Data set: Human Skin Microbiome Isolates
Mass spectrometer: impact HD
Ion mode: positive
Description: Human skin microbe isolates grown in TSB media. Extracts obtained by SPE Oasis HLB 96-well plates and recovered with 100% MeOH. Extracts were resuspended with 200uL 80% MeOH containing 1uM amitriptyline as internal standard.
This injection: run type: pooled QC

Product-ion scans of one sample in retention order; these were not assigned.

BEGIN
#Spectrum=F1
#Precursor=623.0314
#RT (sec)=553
Mass rel_int
623.033 91.4
558.014 31.8
541.011 9.3
540.004 100.0
477.985 38.5
475.989 25.4
457.977 6.9
455.980 23.3
415.964 15.5
413.969 17.2
395.957 4.9
393.966 23.8
373.959 5.1
353.945 6.5
351.951 6.8
333.940 4.2
331.942 13.7
311.935 6.0
291.925 5.3
289.930 8.0
287.933 5.0
269.921 4.7
226.933 4.4
200.930 4.2
158.939 4.3
END

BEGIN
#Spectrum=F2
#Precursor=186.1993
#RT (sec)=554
Mass rel_int
186.199 100.0
142.131 13.8
98.931 5.5
74.058 18.3
END

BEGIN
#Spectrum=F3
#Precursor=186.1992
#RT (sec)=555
Mass rel_int
186.199 100.0
184.076 4.8
142.131 10.6
74.059 18.6
END

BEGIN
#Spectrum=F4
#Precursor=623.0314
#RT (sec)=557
Mass rel_int
623.032 79.2
558.016 27.3
541.006 8.4
540.004 100.0
477.986 34.2
475.988 19.5
457.980 5.4
455.981 20.3
415.966 13.5
413.970 14.8
393.963 23.9
353.947 5.1
351.951 7.5
333.942 4.1
331.943 9.5
311.937 4.1
291.926 5.6
290.917 4.4
289.930 6.4
287.936 4.3
267.924 4.4
216.902 4.1
END

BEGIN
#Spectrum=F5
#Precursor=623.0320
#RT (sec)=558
Mass rel_int
623.032 87.9
558.015 32.1
541.009 6.2
540.003 100.0
477.986 37.4
475.991 20.5
457.979 5.3
455.981 16.5
415.965 12.4
413.971 12.2
395.960 4.2
393.963 21.6
353.945 5.5
351.949 4.7
331.943 11.9
311.936 4.5
291.926 5.7
289.929 7.5
287.933 5.4
END

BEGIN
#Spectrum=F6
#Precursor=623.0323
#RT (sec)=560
Mass rel_int
623.032 73.8
558.015 33.5
541.005 9.2
540.004 100.0
477.984 33.1
475.990 22.8
457.979 4.2
455.982 19.4
415.966 12.5
413.970 11.5
393.963 20.3
353.945 4.3
351.949 8.5
331.944 11.2
329.947 4.1
291.926 4.0
290.914 4.1
289.930 6.1
125.961 5.6
END

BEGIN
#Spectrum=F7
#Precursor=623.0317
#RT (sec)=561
Mass rel_int
623.032 78.2
559.016 4.0
558.014 30.4
541.007 8.2
540.003 100.0
477.986 37.1
475.989 22.4
457.979 5.9
455.982 15.8
415.967 12.2
413.969 12.2
393.963 22.7
353.947 5.5
351.949 8.2
331.943 10.8
291.927 4.0
290.913 5.8
289.930 6.8
269.921 4.0
END

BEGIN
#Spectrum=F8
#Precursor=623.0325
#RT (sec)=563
Mass rel_int
623.032 80.0
558.015 33.5
541.006 9.3
540.004 100.0
477.985 38.7
475.990 24.3
457.978 6.9
455.982 20.6
415.968 11.7
413.971 15.5
395.960 4.4
393.963 26.0
353.947 6.0
351.951 11.3
333.939 5.3
331.944 13.3
329.947 4.5
291.924 4.5
290.914 4.7
289.930 6.3
287.935 4.1
269.923 5.4
END

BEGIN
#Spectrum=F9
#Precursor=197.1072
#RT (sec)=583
Mass rel_int
197.107 36.1
180.078 13.1
173.961 20.3
169.110 41.5
167.001 5.2
155.947 12.9
155.054 11.2
154.047 100.0
153.040 18.8
150.942 71.8
149.919 6.4
146.948 6.1
142.926 19.7
141.110 21.9
140.929 5.6
137.040 7.8
136.991 11.7
132.930 76.9
130.973 7.1
124.990 17.4
124.082 56.9
114.916 11.1
113.038 8.0
111.996 14.1
111.953 6.7
106.978 5.0
102.917 5.4
100.913 6.3
100.041 24.7
98.942 6.0
98.026 47.3
90.912 13.8
72.899 23.1
72.043 11.1
70.919 14.9
70.027 46.1
END

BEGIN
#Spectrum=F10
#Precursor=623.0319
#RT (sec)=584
Mass rel_int
623.031 87.5
559.018 4.1
558.015 34.1
541.005 9.2
540.004 100.0
478.982 4.4
477.985 39.9
475.989 24.4
457.978 5.7
455.982 21.3
415.966 14.7
413.969 16.0
393.962 26.1
373.956 4.4
353.944 4.7
351.950 8.7
333.938 4.5
331.942 13.1
329.944 4.2
291.924 4.4
290.915 4.9
289.929 7.7
287.935 4.7
269.921 5.2
125.962 4.4
END

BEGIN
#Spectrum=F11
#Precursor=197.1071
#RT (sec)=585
Mass rel_int
197.107 38.4
180.078 14.6
173.961 4.8
169.109 36.3
164.958 5.6
155.950 7.0
154.048 100.0
153.041 12.0
150.942 55.7
142.926 22.5
141.111 14.8
140.928 5.3
136.994 4.3
134.999 4.3
132.929 63.1
130.972 7.6
126.049 12.6
126.012 4.9
125.087 7.8
125.041 4.3
124.991 8.7
124.082 44.5
116.962 4.9
114.919 5.1
111.996 10.0
111.954 12.1
106.977 8.4
100.042 8.5
98.941 6.9
98.027 52.0
91.019 4.8
90.913 4.4
72.900 15.0
72.043 6.4
70.919 15.5
70.027 46.9
END

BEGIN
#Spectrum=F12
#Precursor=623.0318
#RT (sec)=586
Mass rel_int
623.032 93.7
558.015 34.0
541.007 8.9
540.003 100.0
478.985 4.2
477.985 41.6
475.989 23.7
457.978 5.7
455.982 20.9
415.966 14.5
413.969 14.3
395.960 5.3
393.963 24.5
373.955 4.8
353.947 4.5
351.951 10.1
333.940 5.3
331.942 12.2
329.946 4.6
290.914 5.1
289.930 8.6
269.922 4.8
125.962 4.5
END
